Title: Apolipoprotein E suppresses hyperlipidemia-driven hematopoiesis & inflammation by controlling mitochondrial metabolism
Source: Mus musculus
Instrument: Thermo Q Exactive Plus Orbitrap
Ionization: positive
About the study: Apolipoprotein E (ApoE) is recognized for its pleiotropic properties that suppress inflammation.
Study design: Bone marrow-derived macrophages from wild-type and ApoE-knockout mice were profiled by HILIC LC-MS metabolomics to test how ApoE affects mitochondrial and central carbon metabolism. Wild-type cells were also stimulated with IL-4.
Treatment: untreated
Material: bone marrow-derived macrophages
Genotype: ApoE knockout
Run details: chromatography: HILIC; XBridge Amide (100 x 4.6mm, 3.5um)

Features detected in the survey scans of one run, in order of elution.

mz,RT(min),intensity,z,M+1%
100.1120,9.04,5.7e4,-,-
352.1264,9.04,5.4e4,-,-
300.9459,9.07,8.9e5,-,-
96.9217,9.07,6.6e5,-,-
140.1044,9.07,5.2e5,-,-
263.1366,9.07,3.8e5,-,-
161.9927,9.07,2.9e5,-,-
144.0421,9.07,2.7e5,-,-
180.9872,9.07,2.4e5,-,-
360.9570,9.07,1.8e5,-,-
98.9187,9.07,1.6e5,-,-
206.0273,9.07,1.6e5,-,-
302.9440,9.07,1.2e5,-,-
141.0657,9.07,9.9e4,-,-
222.0047,9.10,9.2e5,-,-
169.9858,9.10,8.1e5,-,-
262.9817,9.10,6.3e5,-,-
260.9279,9.10,4.6e5,-,-
123.0552,9.10,4.2e5,-,-
247.0039,9.10,4.0e5,-,-
128.0705,9.10,3.4e5,-,-
174.0138,9.10,3.3e5,-,-
359.1239,9.10,2.1e5,-,-
205.0683,9.10,1.9e5,-,-
115.0866,9.10,7.6e4,-,-
530.9812,9.12,8.3e5,-,-
344.9842,9.12,7.3e5,-,-
82.9448,9.12,6.8e5,-,-
146.0811,9.12,5.9e5,-,-
251.9890,9.12,4.1e5,-,-
426.9868,9.12,3.8e5,-,-
329.0069,9.12,3.6e5,-,-
123.9714,9.12,3.4e5,-,-
333.9916,9.12,2.9e5,-,-
508.9899,9.12,2.3e5,-,-
411.0096,9.12,2.0e5,-,-
256.0171,9.12,1.8e5,-,-
328.9535,9.15,7.8e5,-,-
162.0500,9.15,5.5e5,-,-
176.0658,9.15,5.2e5,-,-
128.9533,9.15,4.6e5,-,-
160.0343,9.15,2.4e5,-,-
186.9771,9.15,2.1e5,-,-
148.0343,9.15,1.9e5,-,-
203.0525,9.18,6.6e5,-,-
217.0056,9.18,6.6e5,-,-
121.9743,9.18,6.1e5,-,-
574.9624,9.18,4.0e5,-,-
187.0231,9.18,3.4e5,-,-
247.0162,9.18,1.8e5,-,-
67.2484,9.21,6.8e5,-,-
299.0087,9.21,6.5e5,-,-
172.9797,9.21,4.8e5,-,-
381.0120,9.21,4.0e5,-,-
186.9014,9.21,3.3e5,-,-
244.0525,9.21,3.1e5,-,-
258.0690,9.21,1.9e5,-,-
404.2060,9.21,1.5e5,-,-
432.9733,9.23,8.8e5,-,-
105.0384,9.23,7.4e5,-,-
410.9563,9.23,6.7e5,-,-
164.9479,9.23,6.4e5,-,-
146.0128,9.23,5.7e5,-,-
354.0086,9.23,3.4e5,-,-
105.0314,9.23,2.9e5,-,-
336.9852,9.26,5.8e5,-,-
418.9886,9.26,4.0e5,-,-
186.9041,9.26,3.9e5,-,-
656.9646,9.26,3.0e5,-,-
664.9977,9.26,2.0e5,-,-
104.9833,9.26,1.9e5,-,-
654.9680,9.29,9.3e5,-,-
65.0130,9.29,7.8e5,-,-
736.9699,9.29,7.5e5,-,-
818.9722,9.29,5.3e5,-,-
597.0481,9.29,4.9e5,-,-
392.0274,9.29,3.6e5,-,-
255.0574,9.29,3.2e5,-,-
104.9845,9.29,2.9e5,-,-
463.0151,9.29,2.6e5,-,-
582.9940,9.29,2.5e5,-,-
327.9597,9.29,2.1e5,-,-
84.6670,9.29,1.8e5,-,-
66.4442,9.29,1.8e5,-,-
298.0240,9.29,1.7e5,-,-
433.0352,9.31,8.6e5,-,-
500.9914,9.31,3.6e5,-,-
268.8362,9.31,2.6e5,-,-
409.9629,9.31,2.4e5,-,-
326.0561,9.31,2.3e5,-,-
64.0090,9.31,2.0e5,-,-
748.9879,9.34,7.2e5,-,-
186.9815,9.34,6.4e5,-,-
206.0396,9.34,4.5e5,-,-
556.5092,9.34,4.4e5,-,-
269.0260,9.34,3.7e5,-,-
626.4858,9.34,3.7e5,-,-
147.0159,9.34,3.4e5,-,-
64.0025,9.34,1.9e5,-,-
789.9898,9.37,6.4e5,1,28
597.5112,9.37,6.3e5,-,-
64.0101,9.37,3.4e5,-,-
90.9766,9.37,3.3e5,-,-
846.0231,9.37,2.3e5,-,-
544.4825,9.37,2.2e5,-,-
251.0325,9.37,2.2e5,-,-
66.4450,9.37,2.1e5,-,-
620.9703,9.37,1.9e5,-,-
84.6677,9.37,1.7e5,-,-
84.5565,9.40,9.7e5,-,-
884.5203,9.40,9.2e5,-,-
432.9796,9.40,7.9e5,-,-
67.2485,9.40,7.6e5,-,-
268.9747,9.40,6.9e5,-,-
830.9907,9.40,6.6e5,-,-
78.0314,9.40,6.1e5,-,-
84.5550,9.40,5.3e5,-,-
146.0126,9.40,4.9e5,-,-
104.9864,9.40,4.5e5,-,-
87.7490,9.40,4.2e5,-,-
93.6662,9.40,3.3e5,-,-
119.0579,9.40,3.0e5,-,-
128.7504,9.40,2.2e5,-,-
105.0814,9.40,1.7e5,-,-
149.2511,9.40,1.7e5,-,-
625.9841,9.42,9.0e5,-,-
75.4437,9.42,7.8e5,-,-
515.0471,9.42,7.4e5,-,-
93.6680,9.42,5.4e5,-,-
187.0876,9.42,4.1e5,-,-
105.0312,9.42,3.7e5,-,-
108.2497,9.42,3.3e5,-,-
749.9892,9.42,2.4e5,-,-
105.0020,9.42,2.2e5,-,-
474.0057,9.42,2.0e5,-,-
80.0003,9.42,1.2e5,-,-
543.9829,9.45,7.5e5,-,-
738.9670,9.45,3.8e5,-,-
667.4873,9.45,3.7e5,-,-
803.5196,9.45,2.7e5,-,-
75.5554,9.45,1.5e5,-,-
831.4922,9.48,5.1e5,-,-
573.9914,9.48,1.6e5,-,-
64.0031,9.48,1.5e5,-,-
188.1916,9.50,1.5e5,-,-
105.0207,9.50,1.3e5,-,-
63.9971,9.53,3.6e5,-,-
268.9663,9.53,3.0e5,-,-
187.0068,9.56,8.0e5,-,-
885.0197,9.56,5.1e5,-,-
186.9773,9.56,4.1e5,-,-
269.1573,9.56,3.9e5,-,-
269.0304,9.56,2.3e5,-,-
159.1128,9.56,1.9e5,-,-
585.4845,9.59,4.3e5,-,-
269.0498,9.59,4.1e5,-,-
186.9632,9.59,3.9e5,-,-
105.0313,9.59,3.9e5,-,-
268.9439,9.59,3.4e5,-,-
104.9790,9.59,2.9e5,-,-
64.0214,9.61,5.0e5,-,-
64.0344,9.61,3.9e5,-,-
105.0544,9.61,2.0e5,-,-
872.4924,9.61,1.9e5,-,-
64.0270,9.61,1.6e5,-,-
803.0190,9.64,7.9e5,-,-
268.8358,9.64,2.8e5,-,-
104.9527,9.64,2.7e5,-,-
186.9734,9.64,2.5e5,-,-
187.0504,9.64,1.5e5,-,-
146.0249,9.67,5.6e5,-,-
764.0221,9.67,4.4e5,-,-
229.1408,9.67,3.9e5,-,-
518.0151,9.67,3.7e5,-,-
186.9012,9.67,3.4e5,-,-
667.9882,9.67,2.4e5,-,-
84.6676,9.67,1.1e5,-,-
105.0388,9.70,7.7e5,-,-
482.0031,9.70,4.3e5,-,-
399.9997,9.70,4.0e5,-,-
790.4910,9.70,3.8e5,-,-
564.0060,9.70,3.0e5,-,-
186.9694,9.70,2.7e5,-,-
110.0270,9.70,2.0e5,-,-
75.5564,9.70,1.9e5,-,-
186.9407,9.70,1.6e5,-,-
153.9908,9.72,9.3e5,-,-
871.9917,9.72,4.8e5,-,-
728.0038,9.72,2.7e5,-,-
646.0070,9.72,2.6e5,-,-
269.1619,9.72,2.4e5,-,-
64.0045,9.72,1.6e5,-,-
104.9628,9.72,1.3e5,-,-
317.9967,9.75,8.3e5,-,-
734.5260,9.75,5.9e5,2,45
708.9887,9.75,2.8e5,-,-
686.9979,9.75,1.9e5,-,-
146.9804,9.75,1.2e5,-,-
235.9942,9.78,7.3e5,-,-
64.0101,9.78,4.6e5,-,-
104.9801,9.78,4.6e5,-,-
268.9493,9.78,4.2e5,-,-
105.0037,9.78,3.6e5,-,-
203.9729,9.78,3.2e5,-,-
810.0054,9.78,3.1e5,-,-
474.0060,9.78,3.0e5,-,-
105.0319,9.78,2.9e5,-,-
762.5182,9.78,2.3e5,-,-
175.0453,9.80,8.7e5,-,-
414.0411,9.80,6.6e5,-,-
816.5280,9.80,5.1e5,-,-
496.0446,9.80,5.0e5,-,-
327.0516,9.80,4.5e5,-,-
611.5222,9.80,4.4e5,-,-
288.0748,9.80,3.9e5,-,-
187.0226,9.80,3.7e5,-,-
367.9782,9.80,3.6e5,-,-
149.9927,9.80,3.3e5,-,-
81.9878,9.80,3.0e5,-,-
858.0323,9.80,2.8e5,-,-
694.0264,9.80,2.6e5,-,-
578.0470,9.80,2.6e5,-,-
491.0572,9.80,2.5e5,-,-
626.9870,9.80,1.8e5,-,-
695.9882,9.80,1.6e5,-,-
775.5284,9.83,6.7e5,-,-
170.0325,9.83,4.8e5,-,-
738.9668,9.83,1.8e5,-,-
122.9643,9.83,1.5e5,-,-
639.0135,9.86,5.5e5,-,-
652.5242,9.86,5.3e5,-,-
136.0482,9.86,4.8e5,-,-
204.9674,9.86,3.2e5,-,-
504.0526,9.86,2.4e5,-,-
531.9850,9.86,2.0e5,-,-
350.9271,9.86,1.6e5,-,-
146.0687,9.86,1.3e5,-,-
64.0293,9.86,1.1e5,-,-
340.0464,9.88,5.2e5,-,-
258.0435,9.88,5.1e5,-,-
450.9769,9.88,3.2e5,-,-
772.9931,9.88,2.9e5,-,-
586.0548,9.88,2.5e5,-,-
668.0576,9.88,2.0e5,-,-
62.4864,9.88,1.4e5,-,-
327.9596,9.88,1.4e5,-,-
708.5295,9.91,3.1e5,-,-
171.1490,9.91,2.2e5,-,-
130.0862,9.91,2.1e5,-,-
105.0497,9.91,1.2e5,-,-
738.0495,9.94,9.6e5,1,20
120.0655,9.94,9.3e5,-,-
820.0517,9.94,8.2e5,-,-
694.9854,9.94,7.4e5,-,-
776.9885,9.94,5.7e5,-,-
286.9703,9.94,5.1e5,-,-
749.5314,9.94,2.7e5,-,-
106.0393,9.97,8.4e5,-,-
105.0043,9.97,3.2e5,-,-
368.9730,9.97,3.0e5,-,-
790.5329,9.97,2.8e5,-,-
858.9900,9.99,4.0e5,-,-
268.8371,9.99,2.8e5,-,-
98.0576,9.99,2.0e5,-,-
86.0964,9.99,2.0e5,-,-
613.9867,9.99,1.8e5,-,-
491.9656,9.99,1.6e5,-,-
449.9816,10.02,3.7e5,-,-
309.0295,10.05,1.5e5,-,-
187.0496,10.05,1.4e5,-,-
514.9670,10.08,6.0e5,-,-
186.9649,10.08,5.4e5,-,-
500.9913,10.10,2.9e5,-,-
803.5203,10.10,1.5e5,-,-
269.0264,10.13,3.7e5,-,-
332.0950,10.16,4.1e5,-,-
690.9915,10.16,3.1e5,-,-
244.0790,10.16,2.4e5,-,-
354.0767,10.18,6.6e5,-,-
436.0799,10.18,5.1e5,-,-
285.9760,10.18,3.9e5,-,-
518.0827,10.18,3.2e5,-,-
251.0325,10.21,3.6e5,-,-
474.0065,10.21,2.2e5,-,-
409.9634,10.21,1.6e5,-,-
813.9965,10.24,2.5e5,-,-
75.5562,10.24,1.8e5,-,-
351.0747,10.24,1.6e5,-,-
101.0710,10.24,1.3e5,-,-
187.0451,10.27,9.7e5,-,-
748.9873,10.27,6.6e5,-,-
269.0222,10.27,6.5e5,-,-
768.5192,10.27,4.6e5,-,-
469.3282,10.27,2.7e5,-,-
104.9691,10.27,1.3e5,-,-
694.0235,10.29,8.6e5,-,-
776.0255,10.29,6.9e5,-,-
858.0277,10.29,3.9e5,-,-
596.9608,10.29,3.4e5,-,-
186.9009,10.29,3.0e5,-,-
679.0711,10.29,2.8e5,-,-
310.0252,10.29,2.8e5,-,-
268.8350,10.29,2.8e5,-,-
708.0379,10.29,2.7e5,-,-
544.4826,10.29,2.6e5,-,-
136.0482,10.29,1.7e5,-,-
187.0500,10.29,1.6e5,-,-
149.2512,10.29,1.3e5,-,-
380.0279,10.32,9.7e5,-,-
187.0094,10.32,5.4e5,-,-
268.8402,10.32,2.9e5,-,-
846.0241,10.32,2.7e5,-,-
645.5166,10.32,2.2e5,-,-
831.4925,10.32,2.1e5,-,-
64.0294,10.32,1.3e5,-,-
62.4864,10.35,1.6e5,-,-
203.9729,10.37,2.2e5,-,-
708.9881,10.37,2.0e5,-,-
79.0290,10.37,1.0e5,-,-
268.9481,10.40,4.8e5,-,-
608.9904,10.40,4.2e5,-,-
105.0316,10.40,3.1e5,-,-
224.1856,10.40,2.8e5,-,-
187.0288,10.40,2.2e5,-,-
792.0130,10.40,1.8e5,-,-
160.0344,10.40,1.8e5,-,-
558.0307,10.43,5.9e5,-,-
642.0561,10.43,3.2e5,-,-
669.0084,10.43,2.8e5,-,-
751.0095,10.43,2.6e5,-,-
833.0148,10.43,1.8e5,-,-
159.1128,10.43,1.8e5,-,-
186.9399,10.43,1.4e5,-,-
722.0359,10.46,7.8e5,2,53
687.1026,10.46,7.2e5,-,-
359.0910,10.46,6.9e5,-,-
605.1008,10.46,6.7e5,-,-
769.1050,10.46,6.1e5,-,-
171.0764,10.46,3.9e5,-,-
684.5580,10.46,3.8e5,2,103
207.0141,10.46,3.6e5,-,-
63.9975,10.46,3.4e5,-,-
845.5400,10.46,3.3e5,-,-
560.0526,10.46,3.1e5,-,-
192.0375,10.46,2.7e5,-,-
104.0707,10.46,2.3e5,-,-
886.5417,10.46,2.0e5,-,-
66.7830,10.46,1.9e5,-,-
804.0399,10.48,9.5e5,-,-
232.0666,10.48,9.4e5,-,-
530.1459,10.48,7.3e5,-,-
523.0970,10.48,6.3e5,-,-
612.1480,10.48,5.7e5,-,-
378.0686,10.48,5.4e5,-,-
854.1108,10.48,5.3e5,-,-
599.0338,10.48,4.5e5,-,-
302.0740,10.48,4.4e5,-,-
520.5544,10.48,3.9e5,2,75
851.1069,10.48,3.5e5,-,-
640.5356,10.48,3.4e5,-,-
295.0251,10.48,3.3e5,-,-
602.5567,10.51,6.6e5,2,79
280.0856,10.51,5.7e5,-,-
886.0411,10.51,5.4e5,-,-
221.0187,10.51,4.9e5,-,-
561.5551,10.51,4.9e5,-,-
725.5603,10.51,4.6e5,-,-
804.5400,10.51,4.4e5,-,-
694.1510,10.51,3.9e5,-,-
280.0759,10.51,3.7e5,-,-
681.5368,10.51,3.5e5,-,-
701.1985,10.51,3.1e5,-,-
643.5579,10.51,2.8e5,-,-
766.5600,10.54,4.1e5,2,115
449.6449,10.54,3.9e5,-,-
384.0759,10.54,3.0e5,-,-
432.9798,10.56,6.7e5,-,-
280.9980,10.56,3.9e5,-,-
363.0011,10.56,3.5e5,-,-
252.9677,10.56,2.2e5,-,-
86.0964,10.56,1.8e5,-,-
72.0808,10.56,1.4e5,-,-
146.1175,10.59,8.9e5,-,-
758.9991,10.59,6.7e5,-,-
177.0136,10.59,5.3e5,-,-
187.0234,10.59,4.6e5,-,-
200.0408,10.59,4.5e5,-,-
204.0244,10.59,4.3e5,-,-
527.0069,10.59,2.3e5,-,-
269.0486,10.62,5.0e5,-,-
64.0216,10.62,4.5e5,-,-
105.0045,10.62,4.3e5,-,-
841.0014,10.62,4.3e5,1,76
432.9648,10.62,3.8e5,-,-
806.0353,10.62,3.0e5,-,-
492.9604,10.62,2.8e5,-,-
364.0464,10.62,2.4e5,-,-
168.0995,10.62,2.3e5,-,-
188.1934,10.62,2.2e5,-,-
271.0676,10.62,2.1e5,-,-
